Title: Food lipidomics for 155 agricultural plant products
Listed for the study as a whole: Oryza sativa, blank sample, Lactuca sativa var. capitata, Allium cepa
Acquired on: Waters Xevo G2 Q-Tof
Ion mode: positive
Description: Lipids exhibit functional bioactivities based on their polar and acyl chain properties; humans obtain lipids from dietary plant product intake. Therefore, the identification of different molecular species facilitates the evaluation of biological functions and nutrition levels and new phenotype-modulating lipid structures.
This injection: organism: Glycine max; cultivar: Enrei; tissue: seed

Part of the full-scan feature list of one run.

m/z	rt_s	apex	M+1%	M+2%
169.084	626	6.6e2	-	-
392.287	627	1.7e3	-	-
1054.930	629	1.8e3	86	-
985.139	629	8.8e2	-	-
1012.919	630	2.0e3	-	-
1006.808	630	1.8e3	-	-
1100.960	630	1.6e3	-	-
190.958	630	1.1e3	-	-
399.348	630	1.1e3	-	-
947.759	630	8.0e2	-	-
984.620	632	1.1e3	-	-
993.830	634	2.2e3	-	-
897.778	634	1.1e3	-	-
896.746	634	1.0e3	-	-
449.332	634	8.1e2	-	-
420.320	634	7.8e2	-	-
371.312	634	7.7e2	-	-
968.808	634	5.8e2	-	-
955.802	638	2.1e3	87	-
901.800	638	1.9e3	-	-
1050.953	638	1.7e3	-	-
875.796	638	1.3e3	-	-
877.782	638	8.0e2	-	-
188.958	639	1.5e3	-	-
1006.920	639	1.1e3	-	-
1181.022	639	9.1e2	-	-
1016.927	641	1.6e3	-	-
1048.935	641	6.2e2	-	-
1032.920	643	8.9e2	-	-
961.115	643	8.5e2	-	-
1092.017	643	6.2e2	-	-
213.116	643	5.7e2	-	-
961.656	645	2.2e3	-	-
1092.999	645	6.0e2	-	-
896.762	647	1.9e3	-	-
151.098	647	8.4e2	-	-
848.767	647	6.0e2	-	-
876.813	649	9.9e2	-	-
1043.959	649	5.7e2	-	-
371.316	649	5.6e2	-	-
690.503	649	5.5e2	-	-
1056.950	651	1.9e3	-	-
1103.983	651	1.2e3	46	-
922.872	651	8.6e2	-	-
183.102	651	5.8e2	-	-
987.779	652	2.2e3	-	-
1118.005	652	1.2e3	-	-
1060.943	652	7.1e2	-	-
190.959	654	1.4e3	-	-
193.144	654	8.8e2	-	-
1058.941	654	6.9e2	-	-
951.889	655	2.1e3	-	-
953.848	655	1.8e3	-	-
399.351	657	9.4e2	-	-
129.103	658	1.2e3	-	-
1018.936	658	9.7e2	-	-
898.783	659	1.8e3	-	-
429.369	659	9.7e2	-	-
1019.909	659	9.1e2	-	-
171.101	659	9.0e2	-	-
932.852	659	6.2e2	35	-
1044.945	660	1.2e3	-	-
1090.988	660	8.7e2	-	-
897.764	660	8.0e2	-	-
715.504	660	7.5e2	-	-
251.187	661	1.9e3	-	-
1053.965	661	1.9e3	-	-
1017.856	661	1.5e3	-	-
279.158	661	1.5e3	-	-
1054.949	661	1.4e3	37	-
420.311	661	1.2e3	-	-
1033.843	661	9.9e2	66	-
997.844	661	8.2e2	29	-
111.091	661	5.8e2	-	-
903.818	662	8.7e2	92	-
1026.921	662	7.4e2	-	-
872.750	663	1.6e3	-	-
901.788	663	1.1e3	-	-
193.147	663	8.2e2	-	-
430.382	663	5.6e2	-	-
227.129	664	9.9e2	-	-
420.323	664	9.0e2	-	-
875.782	664	7.9e2	-	-
288.181	664	5.6e2	-	-
1041.957	665	2.1e3	-	-
936.895	665	8.4e2	-	-
485.432	665	6.4e2	-	-
139.048	665	5.9e2	-	-
1006.890	666	2.0e3	-	-
1021.840	666	1.1e3	68	-
1007.877	666	6.3e2	-	-
877.799	666	6.0e2	-	-
1042.948	667	2.2e3	-	-
936.883	668	1.7e3	-	-
1021.866	668	8.9e2	62	-
429.362	668	5.7e2	-	-
903.808	669	1.1e3	-	-
207.162	669	5.7e2	-	-
873.775	670	7.5e2	-	-
371.323	670	7.4e2	-	-
